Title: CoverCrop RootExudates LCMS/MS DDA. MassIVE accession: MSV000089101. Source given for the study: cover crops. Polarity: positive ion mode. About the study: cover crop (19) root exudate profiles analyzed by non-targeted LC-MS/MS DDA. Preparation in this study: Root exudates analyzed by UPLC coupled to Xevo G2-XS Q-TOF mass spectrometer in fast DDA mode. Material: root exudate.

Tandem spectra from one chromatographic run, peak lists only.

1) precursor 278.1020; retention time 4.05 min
mz Int.
150.0547 23
173.0556 4
199.0314 16
201.0473 100

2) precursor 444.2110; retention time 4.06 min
mz Int.
121.0701 9
159.0824 9
164.1141 14
174.1584 17
175.1107 14
186.0906 11
278.1650 21
282.1477 16
299.1321 10
299.1525 12
325.1639 9
326.0861 13
381.0953 24
409.2727 10
426.1467 16
426.2274 100
426.2409 27
427.0894 9

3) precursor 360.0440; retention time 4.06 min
mz Int.
120.0825 16
147.1190 11
220.0168 11
232.1449 14
256.0373 18
258.0853 12
259.0247 100
261.0546 12
272.1578 14
273.0693 27
286.0403 11
300.0665 16
314.0863 25
317.0469 21
317.0583 17
320.0769 14
332.0751 76
342.1403 18

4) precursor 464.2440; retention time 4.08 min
mz Int.
120.0834 19
259.1090 15
275.1588 12
277.0674 13
281.1389 12
324.1247 12
330.0780 14
331.1722 11
331.1897 12
348.1375 17
349.2065 18
368.1924 11
405.2947 15
424.0564 11
446.2635 100
447.1706 12
447.2690 41
447.2796 14

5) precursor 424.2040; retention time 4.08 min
mz Int.
134.0451 62
149.0954 100
156.0689 54
157.0972 47
166.1224 59
183.1191 49
187.1197 74
202.0811 49
240.0899 52
255.1735 59
268.1201 68
273.1763 47
273.1912 59
291.1999 55
325.1273 81
362.1799 50
380.0778 79
406.2252 94

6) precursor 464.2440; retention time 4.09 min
mz Int.
116.1080 13
129.0759 14
184.0376 12
192.1692 20
193.1323 14
203.0810 16
219.1130 15
265.1493 19
274.0784 17
311.1923 17
330.1915 14
377.1750 24
405.2445 12
446.2628 100
446.2848 19
447.2147 14
447.2625 25
447.2807 42

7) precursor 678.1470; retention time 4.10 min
mz Int.
347.0801 14
348.0796 4
357.0544 4
416.0805 69
417.0810 11
417.0948 3
432.0709 6
516.0920 3
531.1065 100
532.1094 24
549.1105 4
589.1121 30
590.1216 10

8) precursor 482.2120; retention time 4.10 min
mz Int.
124.0411 12
149.0216 26
184.0699 16
184.0779 27
190.1367 18
207.0614 38
207.0699 24
215.1226 13
346.0757 16
349.2059 42
367.2014 25
371.2068 13
392.2473 18
405.8395 12
464.2287 100
465.2223 41
465.2471 13
465.3021 25

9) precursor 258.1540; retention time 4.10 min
mz Int.
81.0325 4
110.1001 5
117.0690 4
130.0424 5
133.0326 5
141.0730 4
143.0800 4
146.0833 4
147.0831 6
152.1504 6
159.0912 6
161.0815 10
161.0900 9
171.0527 4
176.1075 100
185.0809 6
244.0381 8
258.1533 12

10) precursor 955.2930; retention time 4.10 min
mz Int.
220.0639 9
238.0719 11
309.1116 9
508.1537 7
526.1523 24
562.1774 11
615.1959 17
615.2371 9
633.2207 9
669.2449 7
848.2286 7
901.2332 15
901.2623 41
902.2521 15
902.2784 11
937.2740 31
938.2794 8
955.2830 100

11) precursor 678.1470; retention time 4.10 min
mz Int.
199.0674 3
347.0782 16
347.0927 4
357.0558 3
415.0562 6
416.0822 77
417.0863 11
432.0760 5
516.0798 4
531.1070 100
532.1124 26
589.1193 32
590.1152 7

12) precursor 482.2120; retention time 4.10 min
mz Int.
97.0360 32
149.0239 67
184.0752 60
207.0684 77
207.0799 25
264.0497 29
349.1956 48
349.2084 51
350.2068 32
367.2136 52
394.1460 25
428.2494 24
446.2156 39
464.2186 100
464.2491 33
465.2175 45
465.2340 28
466.1893 26

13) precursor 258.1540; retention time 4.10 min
mz Int.
91.0512 6
106.0629 6
114.0594 7
137.0610 7
138.0991 9
140.0407 9
158.1068 7
159.0797 16
161.0810 19
162.1266 6
176.0868 7
176.1091 100
177.1138 21
198.0733 7
199.0752 13
217.0468 7
218.1188 7
258.1516 8

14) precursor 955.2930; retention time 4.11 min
mz Int.
238.0716 11
327.1277 13
379.1146 10
562.1732 22
563.1902 17
615.1990 21
615.2197 15
651.2375 23
669.2335 19
848.2419 25
901.2509 63
901.2834 13
902.2650 36
902.2930 11
937.2740 49
938.2721 31
948.3900 12
955.2886 100

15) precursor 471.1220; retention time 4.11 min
mz Int.
107.0680 10
156.0329 12
163.1114 12
208.1335 14
215.1461 10
217.0691 12
229.1536 28
264.0530 14
295.1187 100
309.0447 15
336.2341 15
337.1269 11
351.1357 12
373.1438 12
381.0929 10
428.1347 12
453.2290 10
454.2733 18

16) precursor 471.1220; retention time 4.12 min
mz Int.
100.0737 23
109.0710 17
156.0720 28
195.1445 18
210.1480 34
215.1425 20
237.0527 31
242.1514 17
277.0678 19
295.1168 100
295.1450 20
305.0784 19
336.0396 28
337.1202 27
337.1347 67
355.1770 25
409.2706 26
453.2777 30

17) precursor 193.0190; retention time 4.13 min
mz Int.
66.0500 9
91.0554 5
93.0652 7
105.0687 19
107.0487 10
108.0554 6
113.9668 6
115.0521 8
119.0929 12
121.0244 10
121.0299 46
122.0311 7
133.1009 7
135.0404 12
135.0487 11
149.0231 100
165.0714 5
179.0699 8

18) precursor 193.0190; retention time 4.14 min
mz Int.
93.0320 17
93.0405 7
105.0741 7
106.0689 7
107.0483 23
107.0556 7
109.0488 10
111.0952 18
115.0562 8
120.0845 11
121.0273 28
121.0358 54
122.0389 11
125.0369 10
134.0150 8
135.0490 6
149.0235 100
150.0250 7

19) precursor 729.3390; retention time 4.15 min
mz Int.
265.1124 40
292.1062 48
310.2225 35
366.1482 60
367.0515 44
403.1195 43
404.1492 74
418.2043 37
460.1608 100
533.5591 38
558.2892 35
589.2216 38
629.2977 55
640.2755 40
666.6520 50
676.1495 59
711.1296 46
724.9970 46

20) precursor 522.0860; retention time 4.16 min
mz Int.
251.0006 10
299.0533 5
342.0721 7
359.0202 17
359.0759 87
360.0333 15
360.0449 6
360.0840 43
361.0864 47
361.1046 44
375.0558 11
376.0609 6
391.0392 5
391.0584 5
393.0656 100
394.0714 22
417.0675 6
480.0987 6

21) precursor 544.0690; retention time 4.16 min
mz Int.
109.0771 19
343.0972 11
359.0757 14
364.0620 13
381.0617 69
382.0122 21
382.0765 31
383.0783 20
383.0989 14
396.2492 12
397.0351 81
398.0439 41
398.0575 15
413.0216 20
413.0335 58
414.0272 19
415.0454 100
416.0537 17

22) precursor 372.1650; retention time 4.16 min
mz Int.
121.1052 13
133.1053 13
146.0647 13
159.0377 13
183.0500 14
190.1572 28
190.1707 13
191.1628 11
214.1636 37
234.1713 15
260.1619 100
260.1774 66
261.1710 24
266.1694 11
273.1746 13
290.1745 11
309.0843 17
326.2238 12

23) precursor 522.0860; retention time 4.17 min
mz Int.
285.1714 7
307.0550 5
315.0512 5
327.0526 8
359.0253 10
359.0779 79
360.0818 54
361.0909 100
362.0937 8
375.0535 6
375.0656 7
391.0581 21
393.0620 65
394.0678 23
394.0927 6
448.2253 5
479.2532 10
480.1205 7

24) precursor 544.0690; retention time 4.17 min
mz Int.
71.0726 19
193.1259 18
255.1117 28
313.1364 14
324.0910 13
331.1532 20
381.0609 61
382.0205 26
382.0728 19
383.0781 26
397.0381 100
397.0511 30
398.0496 14
413.0429 41
415.0462 61
415.0597 24
419.1945 17
503.1243 19

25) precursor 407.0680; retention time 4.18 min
mz Int.
127.1145 12
138.0549 12
181.1099 12
199.1070 12
201.0365 13
215.0923 18
233.0473 14
280.1873 14
291.0853 100
308.0807 21
317.1141 13
325.1142 14
345.2090 18
349.0535 30
350.0703 13
372.1085 17
389.0835 12
390.1024 16

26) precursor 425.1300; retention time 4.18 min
mz Int.
148.0406 3
149.0247 44
150.0333 4
154.0618 4
207.0652 100
207.0786 15
208.0703 5
291.2157 6
305.1569 4
309.1061 5
326.1372 3
329.3476 4
407.2043 4
408.2121 3
408.2299 4

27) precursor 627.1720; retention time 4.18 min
mz Int.
241.1957 10
264.1397 10
344.1641 10
369.0883 18
392.3128 10
419.0887 15
420.7460 16
484.0967 14
501.1433 23
501.1609 100
502.1652 14
506.8985 15
521.1485 16
527.1430 15
543.2075 13
565.3550 11
591.2678 11
622.9330 13

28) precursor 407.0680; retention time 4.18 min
mz Int.
166.1003 22
175.1073 17
183.0376 18
201.0376 21
201.0458 45
211.0669 22
221.1410 44
229.1114 18
233.0404 19
248.1101 43
258.1471 18
289.0943 20
291.0853 100
317.0936 22
326.1884 21
349.0492 19
367.0457 36
389.1812 18

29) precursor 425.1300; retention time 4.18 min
mz Int.
149.0178 19
149.0267 64
150.0257 3
186.1145 5
207.0666 100
208.0688 7
208.0788 4
211.1277 3
260.0536 4
307.1432 3
407.2105 4
408.2363 3

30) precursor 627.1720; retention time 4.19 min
mz Int.
148.0712 38
181.0615 32
209.1558 33
264.1242 29
265.1482 35
270.0972 32
321.0991 31
325.1586 52
413.1391 27
417.1569 26
481.7037 27
501.1556 100
501.1766 52
528.2090 26
534.1232 32
576.3537 29
609.2147 31
620.4050 31

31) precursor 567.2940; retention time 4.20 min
mz Int.
72.0823 27
163.0885 31
182.0549 39
212.1078 21
236.0471 25
298.1051 28
312.1500 21
331.0753 37
333.0857 32
367.0489 23
464.1968 29
486.2653 33
504.2617 36
524.2966 22
538.9891 23
550.2654 26
550.3229 32
567.3001 100

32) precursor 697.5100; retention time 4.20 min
mz Int.
149.0325 54
185.1609 45
267.2244 40
268.0846 46
287.1388 67
376.0397 41
388.6968 51
421.2195 56
468.7219 50
480.5073 45
483.0518 50
549.7552 41
575.2640 84
634.6439 51
637.1382 39
657.2820 59
680.2181 62
680.2836 100

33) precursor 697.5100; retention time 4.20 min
mz Int.
102.0597 3
209.1392 3
211.1451 6
268.2028 3
341.2733 3
353.1242 2
375.0573 3
452.0999 4
457.2409 4
486.1548 3
546.2574 3
560.7987 6
591.2924 3
653.3173 3
679.2731 4
679.6672 5
680.3175 3
697.5200 100

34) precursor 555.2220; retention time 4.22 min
mz Int.
171.0839 66
208.0594 44
263.1289 54
268.0961 70
274.1256 98
326.1513 65
340.1272 79
341.1992 77
347.1224 76
362.1753 48
422.1220 57
433.0938 53
456.5588 76
457.2464 100
495.2666 49
536.2278 47
537.1166 95
538.2103 56

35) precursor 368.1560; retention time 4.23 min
mz Int.
240.1059 3
268.0991 15
286.1082 100
287.1146 10

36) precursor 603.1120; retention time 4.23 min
mz Int.
193.0591 13
211.0730 11
287.0557 9
299.0616 10
330.0914 12
359.0245 23
359.0806 69
360.0272 10
360.0703 12
360.0851 15
361.0944 22
388.0768 11
391.0495 26
392.0587 9
393.0660 100
394.0721 29
477.1509 9
580.7769 13

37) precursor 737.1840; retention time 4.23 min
mz Int.
109.0349 17
127.0394 19
127.0489 14
277.1257 13
287.0390 22
287.0595 100
288.0523 11
333.0668 12
532.2000 20
576.2691 11
615.1590 13
663.3022 10
671.1391 11
707.3552 10
714.8892 16
719.1606 16
728.2732 10
734.1014 10

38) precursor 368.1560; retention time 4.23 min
mz Int.
168.0796 5
240.0998 3
268.0968 21
269.1092 3
286.1076 100
287.1032 5
287.1167 11

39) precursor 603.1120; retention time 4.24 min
mz Int.
73.0700 9
133.0941 19
193.0676 21
287.0587 12
359.0237 24
359.0769 47
360.0782 19
360.0937 15
362.2099 14
388.0820 16
391.0489 10
391.0631 17
393.0504 16
393.0691 100
529.0545 12
541.2458 10
563.2220 14
603.1201 11

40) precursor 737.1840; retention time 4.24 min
mz Int.
127.0387 44
144.1815 23
145.0496 15
202.0782 16
235.0608 11
253.0704 10
287.0539 100
329.0576 10
452.7115 18
471.2439 16
506.1905 11
575.1494 11
608.3153 12
696.8932 13
719.1633 15
719.3260 13
720.1680 14
728.4053 12

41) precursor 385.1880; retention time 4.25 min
mz Int.
97.0455 54
114.0940 74
133.0684 100
133.0859 54
149.0281 98
174.1574 49
188.0576 47
189.0501 47
191.0444 46
196.0393 62
215.0569 49
243.0144 49
266.1708 54
269.0412 56
300.0713 71
305.1934 62
327.0880 65
345.1342 75

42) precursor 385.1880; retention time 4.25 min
mz Int.
112.0751 61
122.0356 39
134.0648 33
146.0555 42
167.0740 38
175.1155 35
193.1005 40
225.1105 70
225.1739 44
231.0645 34
255.1036 38
258.1263 34
268.2081 57
269.0383 41
294.0633 40
342.1519 36
368.1511 38
385.1835 100

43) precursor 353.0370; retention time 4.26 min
mz Int.
125.0998 19
149.0158 14
149.0266 100
151.0410 11
163.0380 21
167.0330 24
171.0363 17
177.0889 11
183.0765 13
202.1631 12
204.9830 94
207.0675 38
209.0665 12
233.0941 14
253.1104 11
272.0907 33
335.1448 25
335.1905 14

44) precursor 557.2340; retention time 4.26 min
mz Int.
112.1190 34
174.1573 32
195.0819 33
207.0702 35
225.1018 39
226.0727 33
333.0812 37
454.1640 38
459.1886 31
462.1957 33
498.1317 43
504.1881 45
513.2852 34
521.2235 32
539.1086 38
539.2451 100
539.2902 48
549.2689 36

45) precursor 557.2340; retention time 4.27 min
mz Int.
150.1417 43
165.0887 55
167.0813 91
193.0620 47
245.0677 49
245.1137 69
255.1231 43
275.1149 43
293.9955 55
381.1566 57
397.1870 43
405.2028 56
415.1096 73
420.1072 43
495.2517 100
530.1277 83
539.2361 53
539.2596 70

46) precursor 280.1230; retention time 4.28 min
mz Int.
77.0397 7
91.0532 4
105.0706 7
105.0776 3
120.0810 100
121.0860 9
133.1020 25
145.0942 4
159.1058 8
174.1288 28
174.1378 6
202.0490 5
212.0690 5
220.1356 47
221.1378 7
238.1456 12

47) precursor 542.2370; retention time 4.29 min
mz Int.
149.0265 6
270.0004 4
341.9825 11
385.9717 100
386.9769 4
400.0243 3
429.1732 9
444.0148 4

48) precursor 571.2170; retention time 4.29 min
mz Int.
207.0730 17
211.1538 20
254.1665 16
301.0959 47
301.1078 29
317.2268 17
326.0901 41
328.0511 13
329.0121 31
363.0568 29
366.0719 13
393.0624 100
394.0613 22
451.0742 18
484.0914 13
536.3574 13
553.2878 15
554.2894 19

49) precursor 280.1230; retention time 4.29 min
mz Int.
91.0593 5
105.0727 9
120.0815 100
121.0835 5
133.1008 30
133.1122 4
158.0963 3
159.1029 7
159.1107 4
174.1294 31
201.0512 4
202.0514 9
211.0644 4
212.0674 7
220.1341 46
221.1308 3
238.1429 10
239.1534 4

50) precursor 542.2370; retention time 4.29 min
mz Int.
149.0239 9
205.9720 3
251.9883 5
341.9853 13
368.9762 4
385.9728 100
386.9775 7
400.0217 6
429.1727 14

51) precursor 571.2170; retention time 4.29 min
mz Int.
195.0196 15
207.0637 27
209.0608 20
209.0689 16
285.1350 15
301.0983 91
317.0745 15
330.0164 22
338.7553 19
380.2051 18
393.0561 30
393.0706 100
394.0630 44
394.0777 18
439.1338 33
447.2788 26
450.0700 25
555.1225 17

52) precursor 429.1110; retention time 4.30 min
mz Int.
151.0429 9
157.0484 59
157.0567 29
163.0643 9
179.0326 100
197.0436 26
215.0565 92
215.0903 31
215.1006 25
237.0762 30
255.0858 66
273.1032 13
281.1036 11
303.1308 8
325.0881 63
359.9373 12
371.0941 36
412.2270 23

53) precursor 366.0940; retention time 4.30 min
mz Int.
147.1226 14
149.0247 100
176.9593 16
191.0827 13
207.0661 26
220.9557 87
220.9669 23
248.9532 14
267.0941 12
267.1159 27
267.1292 37
277.0722 15
278.0678 19
284.0969 16
287.1648 13
302.1620 12
307.1300 16
325.1294 11

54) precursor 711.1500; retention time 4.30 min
mz Int.
204.9874 3
301.1087 5
352.9972 3
411.0437 5
429.0533 100
430.0581 12
487.0964 17
666.9177 5

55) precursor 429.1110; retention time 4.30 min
mz Int.
99.0093 10
157.0509 59
179.0341 100
197.0416 17
215.0541 50
215.0940 30
216.0556 9
237.0799 10
255.0837 39
256.0890 10
267.0511 8
268.1423 8
273.0951 15
325.0917 45
326.0994 8
371.0850 13
371.1010 37
412.2146 8

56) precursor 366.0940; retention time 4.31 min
mz Int.
112.1224 11
148.9644 11
149.0219 77
149.0315 18
176.9633 26
204.9551 11
220.9545 100
221.9593 23
238.1460 14
248.9396 13
267.1086 13
267.1242 33
268.1221 11
269.0594 12
277.0680 12
281.0166 11
349.1622 11
349.1777 12

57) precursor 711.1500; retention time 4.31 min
mz Int.
204.9848 7
213.1183 4
341.0725 3
352.9964 14
353.9986 4
357.0764 3
394.3100 4
429.0500 100
430.0478 6
430.0591 13
464.2412 4
468.3245 3
487.0836 7
487.0998 18
488.0932 9
529.1411 4
545.2046 4
665.3091 5

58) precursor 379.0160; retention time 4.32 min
mz Int.
149.0203 28
207.0738 13
211.0780 92
226.1123 12
228.1125 33
229.0853 100
229.0965 30
235.0900 14
249.1169 22
267.1259 86
269.1172 18
275.9792 12
287.1336 71
317.1768 22
356.9899 22
362.1802 11
362.1984 14
368.2674 13

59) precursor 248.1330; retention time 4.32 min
mz Int.
137.0611 3
146.0966 3
147.1105 3
160.1126 100
161.1199 11
162.1257 8
162.1328 7
188.1469 13
190.0918 6
202.1589 7
202.1673 10

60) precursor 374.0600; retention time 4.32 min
mz Int.
149.0216 15
149.0284 12
167.0340 7
186.0249 5
191.0253 5
209.0477 10
219.0117 7
227.0581 13
234.0415 100
235.0416 6
235.0530 4
244.0679 4
261.1314 12
301.0999 8
327.0359 5
328.0488 10
342.0631 20
343.0742 10
